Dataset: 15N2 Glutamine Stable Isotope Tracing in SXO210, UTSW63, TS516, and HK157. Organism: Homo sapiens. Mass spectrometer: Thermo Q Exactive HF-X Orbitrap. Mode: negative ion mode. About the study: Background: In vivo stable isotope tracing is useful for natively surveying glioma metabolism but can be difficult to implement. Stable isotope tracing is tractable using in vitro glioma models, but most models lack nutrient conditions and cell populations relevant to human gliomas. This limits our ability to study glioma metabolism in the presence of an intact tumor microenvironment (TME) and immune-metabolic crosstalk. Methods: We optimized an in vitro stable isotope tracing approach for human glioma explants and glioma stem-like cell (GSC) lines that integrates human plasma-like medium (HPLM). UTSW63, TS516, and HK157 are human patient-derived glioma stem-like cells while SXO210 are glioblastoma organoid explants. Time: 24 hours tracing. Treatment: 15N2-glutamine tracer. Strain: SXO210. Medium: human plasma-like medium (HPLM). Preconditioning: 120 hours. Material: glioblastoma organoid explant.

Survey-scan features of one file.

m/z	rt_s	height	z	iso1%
164.981	536	1.4e6	-	-
165.058	537	2.3e6	-	-
164.979	539	1.7e6	-	-
343.995	539	1.4e6	1	10
119.035	541	1.0e7	-	-
122.033	541	2.6e6	-	-
164.980	541	2.2e6	-	-
164.980	547	1.4e6	1	8
194.013	550	1.9e6	1	7
348.001	551	6.2e6	1	10
96.970	551	2.0e6	-	-
168.991	552	1.3e6	-	-
172.958	557	3.8e6	-	-
117.019	557	1.9e6	1	4
232.924	557	1.5e6	-	-
101.061	558	3.1e6	-	-
165.019	559	1.1e8	-	-
122.033	559	1.9e6	-	-
94.981	562	1.9e6	-	-
165.019	566	1.1e8	1	0
94.981	568	2.1e6	-	-
121.029	569	2.9e7	-	-
74.025	570	2.5e6	-	-
259.022	571	1.5e6	1	7
96.970	572	1.4e6	-	-
241.012	575	2.8e6	1	7
122.033	575	1.3e6	-	-
103.004	575	1.1e6	-	-
172.958	577	3.3e6	-	-
74.025	577	2.5e6	-	-
165.019	580	1.1e8	-	-
133.014	582	6.2e6	1	5
74.025	582	4.0e6	-	-
155.002	583	5.0e6	-	-
133.014	584	9.4e6	1	3
156.991	584	1.2e6	-	-
119.035	585	1.0e7	-	-
122.033	585	1.4e6	-	-
106.041	586	1.1e6	-	-
96.970	586	1.1e6	-	-
